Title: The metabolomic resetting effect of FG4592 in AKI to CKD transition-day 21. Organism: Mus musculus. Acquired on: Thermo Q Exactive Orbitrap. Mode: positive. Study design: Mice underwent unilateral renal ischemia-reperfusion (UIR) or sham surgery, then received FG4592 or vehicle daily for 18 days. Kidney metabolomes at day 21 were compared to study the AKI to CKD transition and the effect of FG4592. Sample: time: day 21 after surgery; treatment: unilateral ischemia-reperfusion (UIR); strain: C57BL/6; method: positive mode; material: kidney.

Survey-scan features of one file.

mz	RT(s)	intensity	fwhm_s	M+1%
342.1	335	2.2e5	6	-
349.9	335	2.0e5	6	-
194.1	336	2.0e6	10	6
217.2	336	9.2e5	14	-
264.1	336	5.1e5	7	-
208.1	336	4.5e5	15	-
423.1	336	3.9e5	6	-
164.1	336	2.5e5	10	-
247.1	338	2.0e6	12	12
250.1	338	1.1e6	10	26
263.1	338	9.4e5	12	-
272.2	338	4.0e5	4	-
210.1	339	2.9e6	4	7
194.1	339	1.8e6	14	-
298.1	339	1.2e6	6	-
138.1	339	4.8e5	33	-
280.2	341	4.2e6	14	9
132.1	341	4.0e6	7	-
205.1	341	2.3e6	20	-
83.1	341	1.6e6	38	-
223.1	341	4.9e5	22	-
169.1	341	2.6e5	6	-
279.1	342	2.7e6	9	-
127.0	342	2.0e6	69	18
166.1	342	1.7e6	6	-
110.0	342	1.5e6	36	-
136.1	342	7.7e5	28	-
120.1	342	7.2e5	6	-
130.1	342	6.6e5	16	-
111.0	342	6.5e5	40	-
114.1	342	6.0e5	15	-
138.1	342	5.3e5	33	-
579.6	342	3.4e5	6	-
163.0	342	2.6e5	18	-
153.1	342	2.5e5	16	-
142.1	342	2.4e5	67	-
144.1	344	1.2e6	15	7
166.0	344	5.0e5	7	-
209.1	344	4.6e5	6	23
435.1	344	3.5e5	6	41
443.1	344	3.2e5	7	-
98.1	344	2.7e5	30	-
179.1	344	2.5e5	28	-
128.0	344	2.1e5	64	-
132.1	345	4.4e6	21	10
230.1	345	3.3e6	12	-
83.1	345	2.4e6	7	-
116.1	345	1.6e6	30	10
104.1	345	1.2e6	7	-
114.0	345	9.1e5	11	15
114.1	345	5.8e5	31	-
278.1	345	5.7e5	9	24
158.1	345	5.2e5	60	-
138.1	345	4.3e5	12	-
249.1	345	3.3e5	80	-
99.0	345	3.1e5	9	-
152.1	345	3.0e5	11	-
244.2	345	2.6e5	9	-
148.1	345	2.4e5	21	-
184.1	345	2.3e5	17	-
444.2	346	2.2e6	7	15
207.1	346	1.7e6	7	-
145.0	346	1.5e6	80	-
102.0	346	1.1e6	28	-
144.1	346	1.1e6	12	8
221.1	346	5.3e5	6	-
208.1	346	5.0e5	7	-
140.1	346	4.1e5	52	-
160.1	346	3.7e5	42	-
286.1	346	3.4e5	7	-
139.0	346	3.4e5	55	-
204.1	346	3.0e5	10	-
100.1	346	2.9e5	12	-
145.1	346	2.8e5	9	-
103.1	348	4.3e6	6	-
118.1	348	4.3e6	7	11
130.1	348	4.1e6	6	-
310.1	348	2.7e6	10	-
167.1	348	2.3e6	7	-
144.1	348	1.2e6	7	7
224.1	348	1.1e6	21	-
199.2	348	1.1e6	33	-
190.1	348	1.1e6	7	-
107.0	348	1.0e6	7	-
93.1	348	9.8e5	9	-
91.1	348	8.4e5	4	-
172.1	348	7.9e5	7	-
130.1	348	6.2e5	7	-
119.1	348	5.6e5	7	-
148.1	348	4.4e5	7	-
126.0	348	3.5e5	70	-
350.1	348	3.3e5	4	-
303.1	348	3.3e5	7	-
556.2	348	3.1e5	7	-
252.1	348	3.1e5	7	-
171.1	348	3.1e5	19	-
131.0	349	3.6e6	6	12
286.2	349	1.6e6	7	-
128.1	349	1.4e6	16	-
231.1	349	1.4e6	7	-
220.1	349	1.4e6	6	-
199.2	349	8.5e5	17	-
172.1	349	7.0e5	6	-
153.0	349	6.7e5	7	-
398.1	349	6.1e5	7	-
208.1	349	4.9e5	6	-
221.1	349	4.1e5	7	-
259.1	349	3.7e5	7	-
134.1	349	2.7e5	29	-
84.1	349	2.5e5	10	-
143.1	349	2.2e5	22	-
113.0	351	1.4e6	6	-
240.1	351	1.1e6	7	-
102.0	351	1.0e6	43	-
84.0	351	6.5e5	9	-
90.5	351	6.0e5	19	-
111.0	351	6.0e5	7	-
207.1	351	3.7e5	13	-
206.1	351	3.4e5	12	-
154.1	351	3.3e5	10	-
228.1	351	2.7e5	9	-
171.1	352	2.0e6	9	-
146.1	352	7.2e5	33	18
172.1	352	6.6e5	5	13
129.1	352	3.2e5	5	-
149.1	352	3.1e5	6	-
280.2	354	3.5e6	6	-
324.2	354	3.4e6	14	-
194.1	354	1.1e6	6	-
114.1	354	4.6e5	41	-
246.1	354	3.2e5	6	-
182.1	354	2.2e5	21	-
137.0	355	3.1e6	55	-
146.1	355	1.8e6	6	7
311.1	355	1.4e6	8	-
302.2	355	1.3e6	6	-
199.2	355	9.7e5	11	-
156.0	355	4.6e5	8	15
311.1	355	4.1e5	12	-
133.1	355	2.6e5	11	-
160.1	355	2.4e5	42	-
144.1	357	9.4e5	17	-
125.1	357	2.6e5	21	-
251.1	357	2.1e5	9	-
297.1	358	2.4e6	8	15
126.1	358	5.8e5	8	-
167.0	358	4.5e5	58	-
222.1	358	2.6e5	11	-
153.1	358	2.3e5	31	-
172.2	358	2.1e5	14	-
280.2	360	3.6e6	18	-
384.1	360	2.9e6	6	15
298.1	360	1.8e6	8	7
98.5	360	1.1e6	397	-
128.1	360	9.7e5	11	-
90.5	360	6.0e5	46	-
252.1	360	4.8e5	11	-
153.1	360	4.4e5	6	-
99.5	360	3.8e5	52	-
222.1	360	2.9e5	29	-
154.0	360	2.9e5	45	-
152.1	360	2.7e5	67	-
110.5	360	2.4e5	14	-
139.0	360	2.3e5	23	-
219.1	360	2.2e5	6	-
174.1	360	2.1e5	28	-
240.2	362	2.4e6	6	-
195.1	362	2.3e6	6	-
83.1	362	1.9e6	16	10
312.1	362	1.7e6	6	9
220.1	362	9.9e5	8	-
217.1	362	9.1e5	6	-
273.2	362	7.5e5	6	-
226.1	362	6.7e5	6	-
114.1	362	6.4e5	25	-
227.1	362	5.2e5	6	22
180.1	362	4.3e5	6	-
140.1	362	3.1e5	45	-
137.1	362	2.6e5	23	-
268.1	362	2.4e5	36	-
170.1	362	2.1e5	17	-
342.1	363	3.2e6	8	18
382.1	363	8.9e5	8	17
250.0	363	5.6e5	6	-
129.1	363	3.5e5	26	-
187.1	363	3.3e5	11	-
188.1	363	2.7e5	11	-
242.1	365	4.0e6	6	10
171.1	365	1.9e6	6	-
202.1	365	1.3e6	6	18
231.2	365	7.6e5	9	-
136.1	365	7.0e5	17	-
184.1	365	5.6e5	6	20
188.1	365	5.3e5	5	-
281.2	365	3.5e5	8	-
303.9	365	3.4e5	8	-
206.1	365	3.3e5	5	-
158.1	365	3.2e5	5	-
221.1	366	4.2e6	5	9
324.2	366	2.8e6	15	21
128.1	366	2.7e6	6	9
120.1	366	1.1e6	11	-
184.1	366	7.7e5	9	14
359.1	366	5.6e5	6	-
279.1	366	4.3e5	14	-
158.1	366	4.1e5	42	-
123.0	366	2.3e5	42	-
102.1	368	1.7e6	5	-
102.1	368	1.5e6	31	-
123.1	368	1.4e6	31	8
196.1	368	6.8e5	6	24
318.2	368	3.3e5	6	-
192.1	368	3.0e5	18	-
211.1	368	2.2e5	15	-
111.1	369	8.6e5	29	12
183.0	369	8.3e5	6	-
224.1	369	6.5e5	11	-
206.1	369	3.4e5	40	17
187.1	369	3.0e5	11	-
132.1	371	4.1e6	11	7
104.1	371	1.4e6	28	-
111.0	371	8.7e5	55	12
260.1	371	8.1e5	17	-
156.0	371	5.4e5	29	-
158.1	371	4.6e5	31	-
203.1	371	3.2e5	8	-
83.1	372	2.4e6	11	-
189.1	372	1.1e6	6	20
178.1	372	9.2e5	6	-
144.1	372	7.9e5	28	9
144.1	372	7.7e5	11	9
376.1	372	4.2e5	6	-
232.1	372	4.2e5	9	-
151.1	372	4.2e5	6	-
252.2	372	2.5e5	17	-
171.1	374	1.9e6	8	-
170.0	374	1.3e6	95	-
529.3	374	9.2e5	5	-
169.1	374	2.5e5	12	-
110.5	374	2.2e5	11	-
232.2	375	2.6e6	9	11
205.1	375	2.2e6	9	-
171.1	375	2.0e6	6	-
129.1	375	7.5e5	12	-
170.1	375	6.6e5	8	-
88.1	375	3.4e5	36	-
308.0	375	2.3e5	9	-
137.1	375	2.3e5	22	-
310.0	375	2.2e5	9	-
247.1	377	6.4e5	6	-
325.2	377	5.6e5	22	-
223.1	377	5.2e5	58	-
281.2	377	3.5e5	12	-
228.0	377	2.4e5	55	-
303.2	378	2.6e6	5	-
208.1	378	7.5e5	5	11
237.1	378	4.7e5	14	-
255.1	378	4.3e5	5	-
237.2	378	3.1e5	14	-
261.1	378	2.8e5	8	-
176.1	378	2.5e5	6	-
205.1	380	2.2e6	19	-
200.0	380	1.4e6	97	-
128.1	380	9.8e5	11	-
138.1	380	4.4e5	29	-
133.1	380	2.9e5	8	-
113.0	382	1.5e6	16	-
151.1	382	1.2e6	6	7
104.1	382	9.5e5	29	8
144.1	382	8.7e5	17	-
167.0	382	4.7e5	18	-
224.0	382	3.4e5	73	-
185.1	382	2.9e5	6	-
211.1	382	2.3e5	26	-
117.1	382	2.2e5	28	-
232.2	383	1.3e6	6	-
229.2	383	6.0e5	9	20
132.1	383	4.3e5	17	-
281.2	383	3.3e5	19	-
154.0	383	2.3e5	29	-
182.1	383	2.2e5	12	-
102.1	385	1.8e6	12	-
116.1	385	1.3e6	54	-
204.1	385	1.2e6	5	-
301.1	385	9.8e5	94	15
121.0	385	8.9e5	8	-
128.1	385	3.6e5	8	-
138.1	385	3.4e5	6	-
487.4	385	3.1e5	5	-
100.1	385	2.8e5	25	-
196.1	385	2.4e5	6	-
185.1	385	2.1e5	47	-
123.1	386	1.3e6	6	-
167.0	386	4.7e5	14	17
205.1	386	4.0e5	6	-
171.1	388	2.1e6	32	12
264.2	388	1.4e6	6	-
304.2	388	6.0e5	6	-
114.1	388	5.1e5	64	-
129.1	388	3.7e5	31	15
601.3	388	2.9e5	8	-
324.2	389	2.6e6	20	-
734.3	389	2.3e6	6	-
110.0	389	2.2e6	60	-
102.1	389	1.7e6	27	-
123.1	389	1.4e6	17	7
194.1	389	9.0e5	11	15
144.1	389	7.4e5	17	-
107.1	389	5.0e5	9	-
151.1	389	4.5e5	22	-
138.1	389	4.4e5	9	-
122.5	389	4.1e5	20	-
396.1	389	3.7e5	8	-
222.1	389	2.6e5	25	-
221.2	391	2.1e6	5	12
506.1	391	6.6e5	6	-
299.1	393	2.1e6	5	-
136.1	393	1.9e6	8	-
199.2	393	1.1e6	14	-
367.1	393	1.1e6	6	18
128.1	393	1.0e6	21	-
102.0	393	9.8e5	43	-
111.1	393	9.3e5	17	-
284.2	393	8.9e5	6	-
239.1	393	8.6e5	6	-
256.8	394	3.2e6	6	-
384.8	394	2.3e6	5	-
309.2	394	2.0e6	5	-
102.1	394	1.6e6	6	-
190.0	394	1.5e6	85	6
257.2	394	1.4e6	6	-
172.0	394	8.8e5	108	-
131.1	394	2.4e5	24	-
186.1	394	2.0e5	58	-
304.2	396	1.7e6	9	13
229.2	396	1.5e6	9	13
112.0	396	2.7e5	49	-
110.5	396	2.5e5	11	-
261.1	396	2.1e5	9	-
132.1	397	4.0e6	9	5
83.1	397	2.8e6	29	-
324.2	397	2.3e6	6	23
190.1	397	1.5e6	12	6
304.2	397	8.4e5	8	26
446.2	397	4.0e5	6	-
133.1	397	2.4e5	9	-
169.0	397	2.3e5	13	-
139.1	397	2.1e5	35	-
318.2	399	7.7e5	9	-
194.1	399	6.6e5	6	-
247.1	399	2.9e5	6	-
187.1	399	2.8e5	32	-
115.1	399	2.2e5	10	-
199.2	400	9.7e5	32	-
120.1	400	5.2e5	32	-
107.1	400	4.9e5	9	-
293.2	400	3.3e5	5	-
585.4	400	3.2e5	6	-
223.1	400	2.8e5	5	-
171.1	400	2.8e5	39	-
125.1	400	2.2e5	22	-
100.1	400	2.2e5	9	-
206.0	402	3.0e6	6	23
151.1	402	3.8e5	4	-
254.2	403	2.4e6	6	-
126.1	403	7.2e5	55	15
144.1	403	5.1e5	7	14
167.0	403	4.9e5	16	-
188.1	403	4.9e5	7	-
337.1	403	4.8e5	4	-
279.2	403	4.7e5	6	-
153.1	403	2.4e5	23	-
144.1	405	3.6e6	5	-
132.1	405	3.4e6	5	-
209.1	405	2.4e6	7	-
130.1	405	2.0e6	7	5
231.1	405	1.8e6	5	-
170.1	405	1.8e6	5	-
160.1	405	1.8e6	5	-
224.1	405	9.7e5	39	-
116.1	405	9.2e5	7	-
143.1	405	7.5e5	7	-
227.1	405	5.9e5	5	-
160.1	405	5.8e5	8	-
221.1	405	5.1e5	4	-
142.1	405	4.7e5	10	-
217.1	405	4.5e5	10	-
348.1	405	3.0e5	15	-
157.0	405	2.7e5	63	-
178.1	405	2.2e5	13	-
211.1	405	2.1e5	7	-
125.1	405	2.1e5	24	-
257.2	406	3.8e6	5	-
119.1	406	2.8e6	5	9
241.1	406	2.6e6	4	-
385.3	406	2.1e6	5	-
159.1	406	2.1e6	4	-
141.0	406	1.7e6	7	-
768.5	406	1.3e6	5	50
144.1	406	1.1e6	5	-
